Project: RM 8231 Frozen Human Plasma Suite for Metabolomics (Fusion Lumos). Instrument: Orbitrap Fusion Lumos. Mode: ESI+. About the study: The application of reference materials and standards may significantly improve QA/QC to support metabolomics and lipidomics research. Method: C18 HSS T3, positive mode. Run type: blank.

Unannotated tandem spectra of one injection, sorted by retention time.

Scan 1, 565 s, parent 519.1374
m/z, intensité
73.0461, 25
91.0565, 22
149.0438, 22
167.0544, 50
239.0940, 10
281.0508, 12
299.0606, 100
344.9756, 24
359.0266, 10
415.0352, 11

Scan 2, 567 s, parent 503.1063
m/z, intensité
73.0462, 39
91.0567, 52
149.0442, 33
167.0546, 98
168.0549, 33
299.0609, 98
300.0614, 100
344.9757, 20
345.9763, 39
416.0368, 20

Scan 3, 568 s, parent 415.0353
m/z, intensité
61.0099, 4
73.0461, 75
91.0566, 100
313.2037, 15
326.9659, 7
331.2146, 7
344.9753, 99
345.0237, 4
415.0355, 20

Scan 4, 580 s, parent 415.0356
m/z, intensité
61.0100, 3
73.0461, 67
91.0566, 95
313.2037, 16
326.9663, 7
331.2136, 8
344.9751, 100
415.0353, 22

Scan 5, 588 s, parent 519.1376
m/z, intensité
73.0461, 19
91.0566, 25
149.0438, 22
167.0544, 43
239.0934, 10
281.0504, 11
299.0607, 100
344.9753, 26
359.0271, 8
415.0356, 8

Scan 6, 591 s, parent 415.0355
m/z, intensité
61.0099, 3
73.0461, 64
89.0593, 4
91.0566, 93
295.1943, 3
313.2041, 15
326.9653, 8
331.2138, 7
344.9752, 100
415.0352, 22

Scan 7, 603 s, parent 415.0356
m/z, intensité
61.0099, 4
73.0461, 72
91.0565, 96
295.1947, 4
313.2036, 15
326.9660, 6
331.2151, 5
344.9751, 100
399.0081, 4
415.0354, 21

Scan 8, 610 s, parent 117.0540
m/z, intensité
56.9644, 95
84.9590, 100
102.9696, 12

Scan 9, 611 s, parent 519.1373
m/z, intensité
73.0461, 19
91.0565, 21
149.0439, 18
167.0544, 43
281.0505, 12
283.0292, 8
299.0607, 100
344.9755, 27
359.0270, 8
415.0368, 8

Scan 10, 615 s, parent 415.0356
m/z, intensité
73.0461, 70
91.0566, 95
105.0722, 4
107.9660, 4
313.2036, 11
326.9646, 6
331.2136, 7
344.9753, 100
415.0358, 25

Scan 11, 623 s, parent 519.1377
m/z, intensité
73.0461, 23
91.0565, 22
149.0438, 22
167.0544, 45
239.0937, 11
281.0506, 11
283.0292, 9
299.0605, 100
344.9755, 30
359.0287, 8

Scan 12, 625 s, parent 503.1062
m/z, intensité
73.0464, 27
91.0569, 31
149.0442, 32
167.0548, 67
239.0940, 16
281.0504, 11
299.0606, 100
344.9754, 30
359.0272, 13
415.0353, 15

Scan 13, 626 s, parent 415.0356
m/z, intensité
61.0100, 4
73.0461, 68
91.0565, 100
105.0724, 4
107.9657, 4
313.2038, 13
326.9648, 8
331.2146, 6
344.9753, 100
415.0360, 20

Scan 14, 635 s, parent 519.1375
m/z, intensité
73.0461, 23
91.0565, 29
149.0437, 21
167.0543, 46
239.0937, 10
281.0505, 11
299.0604, 100
344.9748, 27
359.0271, 10
415.0355, 10

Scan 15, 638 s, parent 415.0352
m/z, intensité
61.0099, 3
73.0460, 73
91.0565, 100
313.2031, 10
326.9658, 7
331.2144, 5
344.9749, 96
415.0349, 20

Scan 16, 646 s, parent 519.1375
m/z, intensité
73.0461, 19
91.0565, 23
149.0437, 22
167.0542, 45
239.0939, 10
281.0509, 10
299.0606, 100
344.9752, 26
359.0272, 9
415.0345, 10

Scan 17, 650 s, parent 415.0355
m/z, intensité
61.0100, 3
73.0461, 67
91.0565, 91
107.9658, 5
313.2032, 10
326.9658, 8
331.2136, 7
344.9752, 100
345.0239, 3
415.0353, 23

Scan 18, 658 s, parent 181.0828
m/z, intensité
56.9644, 9
84.9590, 100
102.9695, 11
121.0276, 4
124.0498, 6
149.0225, 23
163.0381, 13
167.0547, 3

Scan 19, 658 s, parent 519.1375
m/z, intensité
73.0461, 21
91.0566, 24
149.0440, 21
167.0545, 43
239.0940, 10
281.0503, 11
299.0607, 100
344.9757, 25
359.0270, 9
415.0349, 9

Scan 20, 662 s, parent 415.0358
m/z, intensité
73.0461, 69
91.0565, 100
107.9659, 5
313.2030, 13
326.9646, 8
331.2145, 5
344.9750, 100
345.0234, 3
415.0355, 25

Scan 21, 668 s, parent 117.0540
m/z, intensité
56.9644, 97
84.9590, 100
102.9695, 12

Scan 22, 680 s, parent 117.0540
m/z, intensité
56.9644, 99
84.9591, 100
102.9696, 12

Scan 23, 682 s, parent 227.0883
m/z, intensité
55.0538, 17
56.9645, 11
57.0694, 17
67.0537, 12
69.0694, 10
79.0537, 10
84.9591, 19
93.0693, 11
185.0279, 10
227.0877, 100

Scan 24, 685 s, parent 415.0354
m/z, intensité
73.0461, 64
91.0565, 91
105.0723, 4
107.9658, 5
313.2036, 10
326.9661, 6
331.2146, 6
344.9751, 100
415.0358, 20

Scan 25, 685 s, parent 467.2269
m/z, intensité
57.0695, 9
71.0850, 5
77.0669, 4
107.9659, 17
131.8394, 5
449.2177, 9
467.2271, 100

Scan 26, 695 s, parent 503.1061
m/z, intensité
73.0464, 25
91.0569, 33
149.0441, 31
167.0547, 69
239.0939, 18
281.0501, 11
299.0603, 100
344.9749, 32
359.0274, 15
415.0344, 17

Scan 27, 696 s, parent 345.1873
m/z, intensité
61.3750, 24
123.5703, 24
129.7632, 25
156.0319, 26
194.5649, 29
209.6710, 26
304.1436, 100

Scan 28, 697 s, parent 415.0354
m/z, intensité
73.0461, 66
91.0565, 98
107.9657, 4
295.1936, 4
313.2032, 12
326.9655, 6
331.2133, 6
344.9752, 100
345.0233, 4
415.0348, 23

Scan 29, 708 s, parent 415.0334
m/z, intensité
61.0098, 4
73.0461, 65
91.0566, 94
107.9658, 5
313.2043, 10
326.9661, 6
331.2147, 6
344.9753, 100
345.0237, 4
415.0355, 22

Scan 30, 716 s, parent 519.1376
m/z, intensité
73.0461, 21
91.0566, 25
149.0440, 21
167.0544, 43
239.0938, 9
281.0511, 12
299.0607, 100
344.9753, 24
359.0276, 9
415.0359, 10

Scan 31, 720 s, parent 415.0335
m/z, intensité
73.0461, 71
80.9470, 5
91.0565, 97
107.9659, 9
313.2036, 11
326.9664, 9
331.2136, 5
344.9753, 100
345.0235, 4
415.0359, 20

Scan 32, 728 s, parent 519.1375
m/z, intensité
73.0461, 25
91.0565, 24
149.0438, 22
167.0543, 44
225.0420, 10
281.0510, 10
299.0606, 100
344.9754, 26
359.0272, 10
415.0358, 9

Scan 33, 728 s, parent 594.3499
m/z, intensité
77.0047, 35
95.0152, 43
107.9660, 6
121.0307, 9
145.0671, 26
147.0463, 100
184.0727, 8
189.0934, 9
191.0723, 25
235.0984, 8

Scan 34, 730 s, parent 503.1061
m/z, intensité
73.0462, 24
91.0567, 29
149.0440, 30
167.0545, 67
239.0940, 17
281.0508, 13
299.0607, 100
344.9753, 31
359.0272, 12
415.0356, 14

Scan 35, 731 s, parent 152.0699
m/z, intensité
79.0536, 46
80.0488, 49
82.0645, 29
96.0437, 34
96.0800, 34
106.0644, 61
110.0593, 100
124.0750, 70
134.0592, 43
152.0702, 96

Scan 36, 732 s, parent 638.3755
m/z, intensité
77.0047, 42
89.0592, 9
95.0153, 44
121.0308, 9
145.0671, 23
147.0464, 100
165.0571, 6
184.0725, 6
189.0939, 8
191.0724, 23

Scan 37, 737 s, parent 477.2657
m/z, intensité
57.0696, 42
86.0959, 99
107.9665, 46
111.0794, 42
123.0414, 87
137.0573, 100
337.2731, 57
367.3554, 41
436.2227, 61
449.1782, 39

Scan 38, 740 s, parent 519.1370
m/z, intensité
73.0461, 24
91.0566, 24
123.0407, 9
149.0441, 22
167.0545, 41
281.0508, 11
299.0608, 100
344.9755, 28
359.0271, 11
415.0342, 9

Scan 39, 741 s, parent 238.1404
m/z, intensité
55.0539, 11
73.0463, 32
74.0458, 12
74.0498, 11
91.0566, 37
107.0516, 14
208.1114, 34
222.1268, 31
224.0634, 100
226.0428, 10

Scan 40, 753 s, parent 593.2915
m/z, intensité
91.0563, 7
111.0403, 7
184.0709, 23
200.0634, 6
213.0705, 7
271.1483, 5
301.1211, 12
480.2293, 6
535.2767, 10
593.2840, 100

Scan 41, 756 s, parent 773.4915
m/z, intensité
60.0803, 4
86.0957, 15
124.9991, 7
184.0726, 100
185.0759, 18
186.0772, 6

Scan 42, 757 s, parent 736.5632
m/z, intensité
60.0803, 5
86.0958, 17
87.0991, 6
124.9992, 9
127.0032, 3
184.0726, 100
185.0759, 36
186.0771, 42
187.0802, 10

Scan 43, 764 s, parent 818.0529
m/z, intensité
60.0803, 4
71.0723, 5
86.0957, 39
124.9990, 12
163.0146, 6
184.0726, 100
185.0758, 20
186.0771, 6
478.3296, 6
550.3304, 7

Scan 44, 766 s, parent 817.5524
m/z, intensité
60.0803, 3
71.0725, 3
86.0957, 28
124.9991, 12
163.0151, 4
184.0726, 100
185.0759, 20
186.0771, 6
478.3294, 5
550.3301, 4

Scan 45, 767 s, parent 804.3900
m/z, intensité
57.0695, 4
86.0957, 26
104.1063, 3
124.9991, 7
146.9811, 16
184.0726, 100
367.1948, 16
621.4850, 5

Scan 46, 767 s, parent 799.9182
m/z, intensité
86.0957, 16
124.9991, 8
184.0725, 100
185.0757, 13
186.0764, 6

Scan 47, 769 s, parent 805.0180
m/z, intensité
67.0538, 4
71.0726, 4
86.0959, 28
95.0849, 4
104.1063, 4
124.9992, 9
146.9810, 11
184.0725, 100
367.1930, 32
368.1964, 7

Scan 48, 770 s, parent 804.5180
m/z, intensité
57.0697, 4
67.0539, 4
86.0960, 28
95.0849, 4
104.1064, 5
124.9993, 10
146.9810, 8
184.0725, 100
367.1926, 37
368.1965, 5

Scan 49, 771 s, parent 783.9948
m/z, intensité
86.0958, 14
124.9991, 8
184.0726, 100
185.0760, 15

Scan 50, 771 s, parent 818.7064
m/z, intensité
60.0803, 5
86.0957, 19
87.0991, 4
98.0957, 5
124.9991, 11
184.0726, 100
185.0759, 27
186.0771, 19
196.0726, 10

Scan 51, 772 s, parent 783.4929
m/z, intensité
60.0803, 3
86.0957, 14
124.9990, 9
184.0726, 100
185.0759, 14
367.1947, 3

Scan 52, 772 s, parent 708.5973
m/z, intensité
60.0803, 5
86.0958, 17
87.0990, 5
124.9990, 6
184.0726, 100
185.0760, 33
186.0770, 25
187.0801, 4

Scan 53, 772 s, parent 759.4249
m/z, intensité
86.0960, 13
124.9994, 7
184.0728, 100
185.0762, 12
367.1935, 53

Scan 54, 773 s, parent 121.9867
m/z, intensité
53.0382, 3
57.9344, 100
59.9400, 7
79.0536, 4
80.0488, 3
94.0644, 8
95.0485, 4
107.9708, 17

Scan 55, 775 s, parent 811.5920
m/z, intensité
60.0804, 4
86.0958, 16
87.0991, 4
124.9991, 9
184.0727, 100
185.0760, 24
186.0772, 19

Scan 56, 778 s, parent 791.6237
m/z, intensité
60.0803, 5
86.0958, 17
87.0992, 4
124.9992, 9
184.0727, 100
185.0760, 27
186.0773, 14

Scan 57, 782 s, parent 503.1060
m/z, intensité
73.0462, 31
91.0568, 30
149.0440, 30
167.0546, 61
239.0942, 15
281.0499, 11
299.0605, 100
344.9752, 38
359.0277, 12
415.0350, 11

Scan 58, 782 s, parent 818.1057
m/z, intensité
60.0803, 3
86.0958, 18
124.9992, 9
184.0727, 100
185.0760, 24
186.0771, 10

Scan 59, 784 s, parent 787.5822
m/z, intensité
60.0804, 5
86.0957, 21
87.0992, 4
124.9991, 10
127.0034, 3
184.0726, 100
185.0758, 31
186.0770, 37
187.0804, 11

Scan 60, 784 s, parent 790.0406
m/z, intensité
86.0958, 13
124.9991, 8
184.0726, 100
185.0760, 14

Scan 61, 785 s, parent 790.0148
m/z, intensité
60.0803, 3
86.0957, 14
124.9991, 8
184.0726, 100
185.0759, 14

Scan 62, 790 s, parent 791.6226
m/z, intensité
86.0957, 13
87.0991, 5
124.9991, 7
184.0726, 100
185.0759, 31
186.0770, 19

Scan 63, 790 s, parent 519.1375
m/z, intensité
73.0462, 23
91.0567, 23
149.0440, 23
167.0546, 40
225.0413, 10
239.0938, 8
281.0497, 11
299.0609, 100
344.9750, 29
415.0368, 12

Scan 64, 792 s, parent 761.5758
m/z, intensité
60.0803, 4
86.0957, 16
87.0991, 4
124.9990, 8
184.0726, 100
185.0759, 32
186.0771, 24

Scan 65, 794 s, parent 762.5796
m/z, intensité
86.0961, 18
120.9658, 32
124.9995, 10
164.0079, 34
184.0728, 100
185.0762, 44
186.0774, 44
187.0803, 8
313.2729, 6
621.4816, 20

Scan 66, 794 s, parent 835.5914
m/z, intensité
60.0803, 4
86.0958, 23
87.0992, 5
124.9991, 12
184.0726, 100
185.0759, 30
186.0772, 18

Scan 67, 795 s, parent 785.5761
m/z, intensité
60.0803, 3
86.0958, 15
124.9991, 8
184.0727, 100
185.0761, 13
186.0772, 10

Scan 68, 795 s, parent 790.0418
m/z, intensité
60.0803, 4
86.0958, 14
124.9991, 8
184.0727, 100
185.0760, 15

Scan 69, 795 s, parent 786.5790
m/z, intensité
86.0958, 17
124.9991, 8
184.0727, 100
185.0761, 16
186.0775, 6

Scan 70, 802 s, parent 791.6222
m/z, intensité
81.0694, 4
86.0958, 17
87.0992, 4
124.9993, 9
184.0728, 100
185.0760, 32
186.0774, 22

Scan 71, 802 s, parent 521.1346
m/z, intensité
81.0691, 3
82.0644, 4
184.0724, 16
236.2362, 5
252.2676, 11
256.2629, 3
264.2676, 100
265.2710, 21
282.2782, 14
502.4960, 3

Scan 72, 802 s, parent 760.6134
m/z, intensité
60.0803, 4
86.0958, 14
87.0992, 3
124.9991, 8
184.0727, 100
185.0760, 26
186.0772, 11

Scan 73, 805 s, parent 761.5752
m/z, intensité
60.0803, 4
86.0958, 16
87.0991, 5
124.9991, 9
184.0727, 100
185.0760, 35
186.0772, 28
187.0804, 4

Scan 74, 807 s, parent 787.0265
m/z, intensité
60.0803, 4
86.0958, 23
104.1063, 4
124.9990, 10
184.0726, 100
185.0758, 14
502.3314, 3

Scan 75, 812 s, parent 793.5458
m/z, intensité
67.0537, 3
79.0536, 3
81.0692, 3
86.0958, 20
93.0692, 4
95.0847, 4
124.9992, 9
184.0727, 100
185.0758, 12

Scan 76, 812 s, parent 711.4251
m/z, intensité
136.9304, 31
154.9409, 39
172.9515, 25
192.9564, 14
210.9671, 42
228.9777, 31
319.1938, 54
337.2039, 59
431.1877, 17
449.1963, 100

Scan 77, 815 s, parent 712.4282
m/z, intensité
136.9304, 59
154.9408, 91
210.9670, 74
228.9774, 61
319.1936, 62
320.1970, 64
337.2043, 55
338.2081, 59
449.1965, 97
450.1996, 100

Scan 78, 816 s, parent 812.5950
m/z, intensité
86.0958, 20
120.9654, 17
124.9991, 9
164.0076, 9
184.0727, 100
185.0760, 21
186.0772, 18
187.0805, 4
207.9975, 6
671.5005, 6

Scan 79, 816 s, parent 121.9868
m/z, intensité
53.0382, 3
57.9344, 100
59.9400, 7
67.0537, 3
79.0536, 4
80.0489, 3
94.0645, 6
107.9708, 15

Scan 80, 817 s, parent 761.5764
m/z, intensité
60.0804, 4
86.0958, 16
87.0992, 4
124.9991, 10
184.0727, 100
185.0760, 37
186.0772, 26
187.0804, 3

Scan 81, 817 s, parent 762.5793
m/z, intensité
60.0803, 3
86.0957, 17
87.0991, 4
124.9991, 9
184.0726, 100
185.0758, 34
186.0771, 33
187.0798, 8

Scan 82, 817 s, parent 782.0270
m/z, intensité
60.0803, 3
86.0958, 18
124.9991, 8
146.9810, 10
184.0726, 100

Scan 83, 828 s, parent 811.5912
m/z, intensité
60.0803, 4
86.0957, 17
124.9990, 10
184.0726, 100
185.0759, 14
186.0770, 11

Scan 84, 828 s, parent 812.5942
m/z, intensité
86.0957, 14
124.9991, 7
184.0726, 100
185.0758, 17
186.0772, 7

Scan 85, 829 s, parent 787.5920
m/z, intensité
60.0803, 4
86.0957, 17
87.0991, 4
120.9653, 4
124.9991, 9
164.0075, 4
184.0726, 100
185.0759, 31
186.0770, 21

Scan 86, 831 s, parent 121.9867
m/z, intensité
53.0382, 3
57.9344, 100
59.9401, 7
67.0537, 4
79.0536, 5
80.0488, 3
94.0644, 9
95.0485, 3
107.0720, 4
107.9708, 16

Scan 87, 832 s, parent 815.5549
m/z, intensité
60.0803, 4
86.0958, 20
124.9991, 11
184.0727, 100
185.0760, 4

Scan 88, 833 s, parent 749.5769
m/z, intensité
60.0804, 5
86.0958, 16
87.0991, 4
124.9992, 9
146.9811, 5
184.0727, 100
185.0760, 35
186.0772, 26

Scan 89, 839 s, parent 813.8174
m/z, intensité
60.0803, 4
86.0958, 17
124.9991, 8
184.0727, 100
185.0762, 13
186.0771, 7

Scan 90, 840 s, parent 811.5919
m/z, intensité
60.0803, 4
86.0958, 16
124.9991, 9
184.0727, 100
185.0760, 15
186.0771, 11

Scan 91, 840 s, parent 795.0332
m/z, intensité
86.0958, 28
95.0847, 4
104.1063, 4
124.9991, 12
184.0727, 100
185.0762, 12
186.0775, 5
343.1961, 5
475.2149, 5
502.3275, 4

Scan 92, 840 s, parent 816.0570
m/z, intensité
60.0803, 3
71.0724, 5
86.0958, 32
104.1064, 4
124.9990, 12
163.0147, 4
184.0727, 100
185.0760, 7
502.3303, 4
504.3453, 4

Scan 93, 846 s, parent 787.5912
m/z, intensité
60.0803, 4
86.0957, 17
87.0991, 6
124.9991, 10
184.0726, 100
185.0758, 35
186.0771, 26

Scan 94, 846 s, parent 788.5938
m/z, intensité
60.0803, 4
86.0958, 14
120.9653, 8
124.9991, 8
164.0075, 6
184.0726, 100
185.0760, 19
186.0770, 19
187.0804, 4
647.5007, 4

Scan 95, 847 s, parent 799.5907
m/z, intensité
60.0803, 4
86.0958, 16
87.0992, 4
124.9990, 8
184.0726, 100
185.0759, 25
186.0771, 17
198.0884, 8

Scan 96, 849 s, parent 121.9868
m/z, intensité
57.9344, 100
59.9400, 7
67.0537, 3
79.0536, 5
94.0644, 8
107.0722, 5
107.9708, 15

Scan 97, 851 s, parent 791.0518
m/z, intensité
60.0803, 3
86.0958, 14
124.9991, 8
184.0727, 100
185.0760, 13

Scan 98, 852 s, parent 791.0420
m/z, intensité
86.0958, 13
124.9991, 8
184.0726, 100
185.0759, 13

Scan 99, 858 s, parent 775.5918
m/z, intensité
60.0803, 5
86.0957, 18
87.0991, 4
124.9991, 10
184.0726, 100
185.0758, 31
186.0772, 21

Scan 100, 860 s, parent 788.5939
m/z, intensité
60.0803, 4
86.0957, 20
87.0991, 3
124.9990, 10
146.9809, 5
184.0727, 100
185.0759, 23
186.0770, 21
187.0799, 5
